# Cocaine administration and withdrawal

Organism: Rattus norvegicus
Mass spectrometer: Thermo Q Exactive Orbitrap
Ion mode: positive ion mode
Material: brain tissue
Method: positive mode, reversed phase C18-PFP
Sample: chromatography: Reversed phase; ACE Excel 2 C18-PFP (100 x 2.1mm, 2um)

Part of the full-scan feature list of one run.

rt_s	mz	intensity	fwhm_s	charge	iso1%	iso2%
183	941.6	5.3e4	2	-	-	-
183	636.3	5.1e4	4	-	-	-
183	347.3	5.0e4	2	-	-	-
183	757.3	4.9e4	2	-	-	-
183	571.5	4.9e4	2	-	-	-
183	346.3	4.9e4	3	-	-	-
183	830.7	4.6e4	4	1	56	-
183	572.3	4.4e4	2	-	-	-
183	738.7	4.4e4	3	-	-	-
183	852.7	4.2e4	2	-	-	-
183	838.0	4.1e4	6	-	-	-
183	359.3	4.1e4	3	-	-	-
183	797.7	4.0e4	6	-	-	-
183	695.1	3.5e4	3	-	-	-
183	569.3	3.5e4	8	-	-	-
183	739.4	3.4e4	3	-	-	-
183	693.8	3.4e4	5	-	-	-
183	872.5	3.2e4	3	-	-	-
183	607.8	3.1e4	4	-	-	-
183	673.5	1.4e5	4	1	55	-
183	897.5	9.1e4	3	1	51	-
183	681.0	7.5e4	4	-	-	-
183	692.4	6.4e4	3	-	-	-
183	809.7	6.0e4	4	-	-	-
183	967.5	5.9e4	3	-	-	-
183	543.0	5.8e4	4	-	-	-
183	709.1	5.7e4	3	-	-	-
183	828.7	5.7e4	2	-	-	-
183	781.9	5.4e4	4	-	-	-
183	756.6	4.7e4	6	-	-	-
183	837.3	4.3e4	2	-	-	-
183	718.6	3.5e4	5	-	-	-
183	648.3	3.4e4	4	-	-	-
183	937.7	3.3e4	3	-	-	-
183	728.1	3.3e4	3	-	-	-
183	274.2	3.2e4	2	-	-	-
183	225.2	3.1e4	3	-	-	-
183	986.1	3.1e4	5	-	-	-
184	753.9	1.4e5	2	-	-	-
184	931.5	7.8e4	6	1	53	-
184	708.1	5.4e4	4	-	-	-
184	775.8	5.0e4	6	-	-	-
184	923.7	4.8e4	2	-	-	-
184	864.4	4.7e4	2	-	-	-
184	967.9	4.2e4	6	-	-	-
184	965.5	3.3e4	3	1	89	-
184	666.5	1.1e5	4	1	42	-
184	778.0	9.8e4	5	-	-	-
184	803.5	6.2e4	3	-	-	-
184	776.5	6.2e4	4	-	-	-
184	713.8	4.4e4	2	1	60	-
184	998.7	3.8e4	5	1	89	-
184	647.3	3.3e4	2	-	-	-
184	657.8	3.1e4	4	-	-	-
184	900.7	3.1e4	5	-	-	-
185	666.2	9.9e4	3	1	45	-
185	855.3	9.5e4	2	-	-	-
185	795.7	8.4e4	2	-	-	-
185	972.3	8.3e4	3	1	56	-
185	772.9	6.5e4	2	-	-	-
185	793.3	6.3e4	3	-	-	-
185	131.2	5.2e4	51	-	-	-
185	822.6	5.1e4	2	-	-	-
185	780.7	5.0e4	4	-	-	-
185	790.9	4.9e4	5	-	-	-
185	550.7	4.8e4	3	-	-	-
185	769.7	4.8e4	2	-	-	-
185	820.7	4.6e4	3	-	-	-
185	576.1	3.9e4	5	1	60	-
185	555.3	3.8e4	7	-	-	-
185	974.8	3.7e4	4	-	-	-
185	770.3	1.1e5	2	-	-	-
185	610.0	7.7e4	2	-	-	-
185	724.6	7.0e4	2	-	-	-
185	778.5	6.1e4	3	-	-	-
185	765.4	6.0e4	4	-	-	-
185	739.9	4.9e4	6	-	-	-
185	783.1	4.6e4	5	-	-	-
185	784.2	4.5e4	6	-	-	-
185	656.8	3.7e4	3	-	-	-
185	644.0	3.5e4	4	-	-	-
185	821.3	3.1e4	5	-	-	-
185	749.7	5.7e4	2	-	-	-
185	332.3	5.5e4	2	-	-	-
185	782.6	4.5e4	8	-	-	-
185	773.6	4.3e4	6	-	-	-
185	828.3	3.8e4	3	-	-	-
186	742.6	1.1e5	4	-	-	-
186	788.8	8.6e4	4	-	-	-
186	731.5	5.8e4	4	-	-	-
186	832.4	5.2e4	3	-	-	-
186	578.7	4.9e4	3	-	-	-
186	467.4	4.4e4	2	-	-	-
186	850.9	3.9e4	3	-	-	-
186	703.9	3.7e4	8	-	-	-
186	709.6	3.5e4	2	-	-	-
186	788.3	1.0e5	2	-	-	-
186	812.6	9.5e4	4	-	-	-
186	802.5	5.2e4	2	-	-	-
186	750.6	4.7e4	4	-	-	-
